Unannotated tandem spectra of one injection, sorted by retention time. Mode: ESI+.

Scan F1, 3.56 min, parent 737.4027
strong (>30%): 129.105 244.167 283.143 301.152 396.227 414.238 737.401
medium (5-30%): 147.114 156.013 159.116 186.126 226.158 245.173 290.099 357.252 386.238 389.171 415.243 506.172 513.311 605.248 718.333

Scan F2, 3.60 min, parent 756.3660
strong (>30%): 102.053 129.100 147.110 226.115 227.064 230.148 243.096 245.072 285.019 310.171 358.120 424.211 756.365
medium (5-30%): 114.054 136.073 156.007 199.072 213.084 341.211 552.312 577.804 585.240

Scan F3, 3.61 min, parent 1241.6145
strong (>30%): 129.100 1241.612
medium (5-30%): 130.107 226.114 244.124 258.142 355.154 373.165 585.240 619.298 716.278 1102.202
weak (<5%): 183.148 227.122 325.141 337.145 491.202 718.340 876.400 1101.553 1237.334 1237.669

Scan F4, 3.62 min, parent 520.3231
strong (>30%): 110.069 120.079 129.099 133.084 136.074 177.109 221.134
medium (5-30%): 111.090 143.116 147.110 153.100 155.077 167.082 169.094 182.079 183.146 213.082 216.090 244.161 282.172 470.192 503.302

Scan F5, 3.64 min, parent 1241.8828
strong (>30%): 129.102 226.118 244.127 1241.875
medium (5-30%): 130.103 213.120 227.063 240.136 245.129 355.163 363.153 373.171 514.267 544.206 585.251 619.302 785.400 1067.047 1101.942 1139.289 1206.314 1215.635

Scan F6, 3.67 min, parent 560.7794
strong (>30%): 102.054 114.054 129.102 161.128 219.079 230.149 243.096 245.077 274.211
medium (5-30%): 104.051 136.076 144.101 155.079 171.076 173.128 199.070 201.122 226.117 227.066 247.076 358.122 503.354

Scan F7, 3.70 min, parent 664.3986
strong (>30%): 129.103 140.070 185.090 212.103 228.132 230.112 262.139 311.169 383.194 622.029 664.394
medium (5-30%): 110.071 136.075 143.118 184.107 202.120 242.185 266.145 312.163 327.201 432.241 568.388

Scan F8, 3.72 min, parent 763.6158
strong (>30%): 110.071 129.065 129.102 141.101 169.095 181.060 185.088 186.085 199.072 227.063 231.123 282.178 286.100 353.113 422.130 440.142 551.174 552.160 638.876 639.376 640.772
medium (5-30%): 394.135

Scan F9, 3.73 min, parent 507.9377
strong (>30%): 147.112 187.106
medium (5-30%): 110.069 127.087 129.101 130.086 136.073 141.101 142.085 155.080 157.136 159.091 169.097 171.083 185.127 186.087 214.122 215.101 257.124 268.164 432.277 506.239

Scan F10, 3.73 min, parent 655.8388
strong (>30%): 120.081 129.101 173.092 183.147 316.113 645.350
medium (5-30%): 136.075 159.090 171.114 175.117 199.106 211.143 212.104 243.141 244.140 282.184 325.184 379.238 412.231 438.160 534.798 604.315

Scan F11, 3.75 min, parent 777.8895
strong (>30%): 133.062 227.068 245.078 316.115 387.152
medium (5-30%): 129.104 143.118 159.077 173.093 187.072 187.105 189.087 199.074 201.087 213.087 217.084 244.094 258.110 262.104 286.105 288.121 317.119

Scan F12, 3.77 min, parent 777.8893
strong (>30%): 133.060 227.067 245.078 316.115 387.152
medium (5-30%): 110.071 129.105 143.117 169.098 171.079 187.072 199.075 201.089 215.101 217.082 244.094 258.107 286.102 288.120 298.103 304.115 317.118

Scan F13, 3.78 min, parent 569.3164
strong (>30%): 569.317
medium (5-30%): 129.103
weak (<5%): 110.073 136.077 147.115 155.081 173.093 173.130 175.120 187.143 202.093 202.117 207.110 208.105 216.135 226.117 240.132 244.129 308.172 407.241 503.219 564.264

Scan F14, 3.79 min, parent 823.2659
strong (>30%): 129.103 226.121 244.130
medium (5-30%): 102.057 120.081 185.093 187.072 187.142 199.108 207.115 213.088 215.138 230.151 231.096 240.137 327.206 344.130 369.181 502.199 530.199 569.259 719.409

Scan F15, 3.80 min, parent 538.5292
strong (>30%): 129.101 130.084
medium (5-30%): 102.053 110.071 120.081 136.076 147.113 155.079 157.100 159.091 167.081 173.131 181.101 199.077 215.138 218.149 219.074 226.121 240.132 258.144 284.124 334.130

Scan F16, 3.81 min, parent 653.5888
strong (>30%): 110.069 129.101 185.164 226.157
medium (5-30%): 136.073 167.085 173.088 183.078 183.111 183.150 185.091 201.121 213.160 228.135 241.138 242.184 243.134 258.144 259.093 275.127 344.161 460.197

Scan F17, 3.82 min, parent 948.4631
strong (>30%): 227.065 288.118 316.113 387.149
medium (5-30%): 129.102 169.096 187.071 189.084 216.104 228.068 245.077 258.109 298.103 301.148 304.114 317.117 369.143 388.153 486.218 502.169 700.335 814.387

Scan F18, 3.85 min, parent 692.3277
strong (>30%): 102.054 129.102 136.074 169.095 230.148 243.100 245.076 261.089 326.203 358.126
medium (5-30%): 110.070 159.089 183.150 199.110 217.081 219.080 227.065 236.117 243.145 296.121 315.169 424.214

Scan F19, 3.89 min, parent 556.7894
strong (>30%): 110.072 120.081 129.101 136.075 159.113
medium (5-30%): 115.090 119.049 169.138 173.128 175.115 181.095 183.148 186.124 187.103 197.126 204.095 211.111 228.137 291.180 294.138 315.162 320.161

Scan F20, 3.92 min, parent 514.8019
strong (>30%): 110.071 120.080 129.101 130.088 130.106 138.066 157.096 183.150 185.093 186.123 199.104 207.116 209.103 211.144 226.155 239.115 258.142 308.171 473.275
medium (5-30%): 155.081 237.137 485.268

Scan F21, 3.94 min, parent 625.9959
strong (>30%): 623.031 624.033
medium (5-30%): 110.072 120.080 129.103 169.097 223.154 262.132 280.139 308.170 393.223 405.224 540.005 541.010 559.018 622.027
weak (<5%): 111.071 136.076 141.102 298.136 365.227 477.990

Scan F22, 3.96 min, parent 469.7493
strong (>30%): 110.071 120.080 209.104 280.140
medium (5-30%): 129.104 130.087 141.101 166.061 169.097 171.112 176.106 181.107 186.091 199.109 221.127 223.156 227.110 251.152 262.137 365.227 377.194 393.225

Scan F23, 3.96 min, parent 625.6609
strong (>30%): 622.028 623.031
medium (5-30%): 393.971 455.987 475.993 477.986 540.005 541.011 558.012 559.018 624.031
weak (<5%): 110.071 120.079 129.102 280.142 289.941 331.954 413.974 414.976 415.976 478.988 542.013

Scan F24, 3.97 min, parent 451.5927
strong (>30%): 110.070 120.081 129.101 181.060
medium (5-30%): 136.078 147.112 155.082 158.094 159.090 165.099 169.133 185.091 186.084 187.107 199.104 201.123 211.142 239.146 283.178 285.157 393.208 406.224

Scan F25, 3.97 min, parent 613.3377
strong (>30%): 110.072 129.101 136.075 157.098 158.103 159.088 170.055 171.114 187.108 212.102 237.137 244.091 300.162 613.337
medium (5-30%): 120.078 130.046 143.082 155.082 185.088 244.133 337.197 573.288

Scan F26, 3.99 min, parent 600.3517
strong (>30%): 110.070 120.082 129.101 140.071 143.116 155.116 157.098 167.079 173.128 185.092 194.090 202.121 212.101 228.133 242.184 256.165 299.209 327.201 382.208 383.193 398.273 432.242

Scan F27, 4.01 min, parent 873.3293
strong (>30%): 129.102 146.062 169.134 174.057 212.102 232.111
medium (5-30%): 104.052 163.051 173.038 175.054 185.091 191.048 197.128 230.059 289.084 315.112 319.107 331.121 345.125 402.141 574.173 592.185

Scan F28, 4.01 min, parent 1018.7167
strong (>30%): 129.102 146.063 169.133 174.058 185.091 212.102 289.084 315.110 327.129
medium (5-30%): 167.079 173.037 184.108 197.128 218.059 232.110 288.105 357.123 386.140 402.144 430.139 592.184 603.195

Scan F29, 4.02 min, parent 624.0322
strong (>30%): 622.029
medium (5-30%): 540.005
weak (<5%): 393.970 455.987 475.993 477.989 558.016 624.033

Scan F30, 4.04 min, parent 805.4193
strong (>30%): 805.420
medium (5-30%): 120.080 129.100 175.118 226.118 245.123 287.141 316.159 356.165 357.168 374.173 455.225
weak (<5%): 110.070 129.067 136.075 157.060 173.128 242.113 262.145 478.272 544.276 761.405

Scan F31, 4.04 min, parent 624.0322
strong (>30%): 622.029
medium (5-30%): 477.988 540.005
weak (<5%): 393.969 415.972 455.986 475.992 558.014 624.033

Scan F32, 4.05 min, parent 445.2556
strong (>30%): 110.071 111.074 127.086 129.101 143.081 173.128 185.091 187.105 191.083 201.121 213.086 223.154 251.149 427.179
medium (5-30%): 136.074 175.118 215.101 226.155 229.116 246.182 366.176 382.244

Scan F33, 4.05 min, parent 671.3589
strong (>30%): 102.053 104.054 111.073 120.079 129.102 130.051 130.067 169.131 170.133 187.142 197.128 201.122 204.134 213.083 243.129 256.105 266.150 354.177 400.254 457.278 516.259 604.325

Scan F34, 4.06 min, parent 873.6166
strong (>30%): 129.102 146.063 174.058
medium (5-30%): 130.105 157.097 159.057 163.052 169.134 173.038 175.054 185.091 187.053 191.049 212.102 213.087 232.110 260.069 289.086 315.111 402.143 505.157 576.194

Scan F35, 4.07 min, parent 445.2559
strong (>30%): 110.070 129.102 143.080 159.088 185.092 187.106 213.087 223.156
medium (5-30%): 104.053 127.085 130.084 147.112 155.080 173.130 191.084 201.125 226.155 234.120 251.151 265.162 330.128 366.179

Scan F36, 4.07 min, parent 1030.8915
strong (>30%): 129.102 146.062 174.058 212.102 289.084 315.111 603.188
medium (5-30%): 143.081 173.038 184.107 185.092 200.101 232.112 262.085 294.056 327.127 374.150 402.142 430.138 487.142 505.148 958.337

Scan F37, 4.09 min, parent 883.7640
strong (>30%): 129.102 146.063 174.058 315.111
medium (5-30%): 104.052 163.053 169.133 173.038 185.091 187.052 191.048 200.138 212.103 232.111 262.084 289.086 327.129 402.143 430.140 576.189 647.224 775.284

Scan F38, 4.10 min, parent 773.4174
strong (>30%): 129.102 146.062 174.058
medium (5-30%): 104.053 115.085 130.104 157.096 163.053 169.133 173.038 177.069 187.051 191.048 205.063 212.103 218.058 232.110 240.132 315.111 430.136 647.226 762.252

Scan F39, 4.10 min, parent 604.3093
strong (>30%): 120.080 129.102 136.074 147.110 187.073 201.123 215.142 227.113 305.179 400.221 434.229
medium (5-30%): 140.080 173.126 187.146 213.084 242.114 244.138 248.162 314.172 398.200 469.249 489.249

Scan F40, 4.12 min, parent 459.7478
strong (>30%): 110.071 120.081 129.102 136.075 166.061 174.090 226.154 235.119 237.123
medium (5-30%): 111.074 127.085 155.082 162.100 192.102 195.089 207.121 212.117 215.138 238.125 258.139 270.111 282.117

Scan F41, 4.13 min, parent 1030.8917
strong (>30%): 129.102 146.064 174.058 185.091 212.102 232.111 246.087 289.084 315.112 327.129 402.145 603.189
medium (5-30%): 169.133 184.109 191.047 218.057 262.084 333.119 430.138 487.138 576.184 958.336

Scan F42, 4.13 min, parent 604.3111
strong (>30%): 110.072 129.101 136.075 171.112 175.116
medium (5-30%): 87.055 112.088 120.079 130.104 136.056 157.096 185.167 201.127 202.120 203.087 211.151 212.104 215.137 256.121 263.157 381.189 398.193

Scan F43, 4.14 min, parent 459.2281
strong (>30%): 110.071 120.081 136.075 235.118 237.122
medium (5-30%): 129.101 130.086 137.079 147.112 162.102 166.061 174.090 192.101 195.087 207.123 212.116 225.097 257.139 282.119 283.143 285.133 400.160

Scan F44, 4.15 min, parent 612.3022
strong (>30%): 235.118 237.123
medium (5-30%): 110.071 120.080 129.102 136.074 147.113 162.101 166.060 174.093 192.101 207.124 238.125 246.179 257.138 265.118 266.121 285.135 400.159 474.910 475.235 589.330

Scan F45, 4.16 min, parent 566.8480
strong (>30%): 129.101 136.074 169.132 175.118 211.144 217.136 498.335
medium (5-30%): 104.054 110.073 171.114 172.115 173.134 183.147 184.157 219.131 227.172 254.146 271.176 292.167 391.238 481.308 482.315

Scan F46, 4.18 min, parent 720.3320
strong (>30%): 129.101 143.118 173.092 191.103 202.079
medium (5-30%): 101.069 110.073 130.048 136.077 183.074 201.090 227.100 228.137 241.083 256.129 257.162 262.158 330.130 385.216 400.206 403.199 534.269

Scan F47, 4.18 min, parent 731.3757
strong (>30%): 120.078 129.103 136.075 159.111 187.107 226.118
medium (5-30%): 102.052 110.070 130.105 143.116 167.080 175.118 185.090 191.101 197.126 199.107 200.139 201.118 212.101 215.137 247.079 495.236

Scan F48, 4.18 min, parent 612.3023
strong (>30%): 110.070 120.081 129.102 136.076 211.143 213.084 226.152 237.122 331.198
medium (5-30%): 102.053 127.085 155.083 177.105 187.109 197.129 207.125 215.109 226.120 231.121 268.164 286.142 490.731

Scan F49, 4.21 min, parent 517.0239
strong (>30%): 110.071 120.079 129.102 136.076 150.058 187.107 201.123 215.102 231.059 239.148 330.127
medium (5-30%): 104.053 143.079 173.055 198.121 200.137 203.067 216.134 227.103 228.133 262.141 284.121

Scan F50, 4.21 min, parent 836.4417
strong (>30%): 129.101 169.134 173.128 197.126 286.175 325.188
medium (5-30%): 101.069 110.073 130.103 159.089 169.094 171.079 183.147 187.106 198.133 204.087 209.094 211.144 226.152 243.108 596.269 818.385

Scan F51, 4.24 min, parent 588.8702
strong (>30%): 101.069 120.080 129.101 130.084 136.077 155.083 197.126
medium (5-30%): 102.059 132.101 147.112 169.132 183.149 201.120 213.161 225.096 227.108 240.091 242.185 261.169 274.189 282.175 287.137

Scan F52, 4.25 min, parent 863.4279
strong (>30%): 173.123 183.144 201.117 243.102 272.152 373.196
medium (5-30%): 129.098 145.094 171.109 173.088 183.110 211.138 212.096 227.097 240.129 259.086 325.180 342.169 453.236 552.301 781.044 781.389

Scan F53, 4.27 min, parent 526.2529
strong (>30%): 110.069 129.099 136.072
medium (5-30%): 120.079 137.076 152.053 155.077 183.144 185.086 187.138 201.119 203.061 214.116 226.150 343.689 344.194 380.208 382.237 407.218 425.239 442.263 492.275

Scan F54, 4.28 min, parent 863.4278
strong (>30%): 173.123 183.143 201.118 211.138 243.102 272.153
medium (5-30%): 101.067 145.091 173.089 174.126 212.099 228.129 258.101 273.158 299.130 325.179 342.168 373.197 413.202 453.234 552.296 781.712

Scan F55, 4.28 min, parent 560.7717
strong (>30%): 102.051 110.069 120.077 132.096 187.102 203.133 213.084 226.147 229.110 268.132 285.158 513.264
medium (5-30%): 129.062 130.084 141.063 159.074 173.088 197.122 199.101 249.116 269.145 514.266

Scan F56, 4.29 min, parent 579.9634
strong (>30%): 110.069 120.078 129.098 166.083 173.124 231.108
medium (5-30%): 116.069 136.071 159.073 171.107 179.130 200.135 211.140 214.111 226.152 229.111 235.112 240.130 269.147 277.112 441.221 479.239

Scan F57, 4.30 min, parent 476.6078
strong (>30%): 120.079 129.102 130.106 157.097 173.127 185.092 201.122 240.132 276.155
medium (5-30%): 136.074 159.076 167.081 187.075 187.111 195.113 213.121 258.150 280.168 298.172 300.157 317.206 404.249

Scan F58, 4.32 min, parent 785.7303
strong (>30%): 120.080 129.102 136.075 173.131 200.138 223.106 233.092 247.076 251.101
medium (5-30%): 110.071 159.112 169.128 178.084 185.161 187.071 212.104 213.085 231.098 244.090 252.107 332.158 628.810

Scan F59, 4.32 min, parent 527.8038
strong (>30%): 120.080 129.102 136.075 159.092 185.092 343.702
medium (5-30%): 102.054 110.071 130.063 157.093 173.129 183.148 185.162 201.125 213.085 215.102 226.152 227.103 233.121 298.177 369.250 379.204

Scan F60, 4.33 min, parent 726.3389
strong (>30%): 129.102 200.140
medium (5-30%): 120.080 136.075 159.089 183.148 211.143 213.086 226.119 227.111 228.133 240.134 244.129 247.076 294.182 324.181 325.182 344.128 355.160 415.163 544.208 726.337

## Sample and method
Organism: Homo sapiens
Mass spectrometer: maXis
Method: aqueous extract, maXis
Material: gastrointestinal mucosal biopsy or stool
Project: Human dataset
Keywords: Human, Gastrointestinal tract
Repository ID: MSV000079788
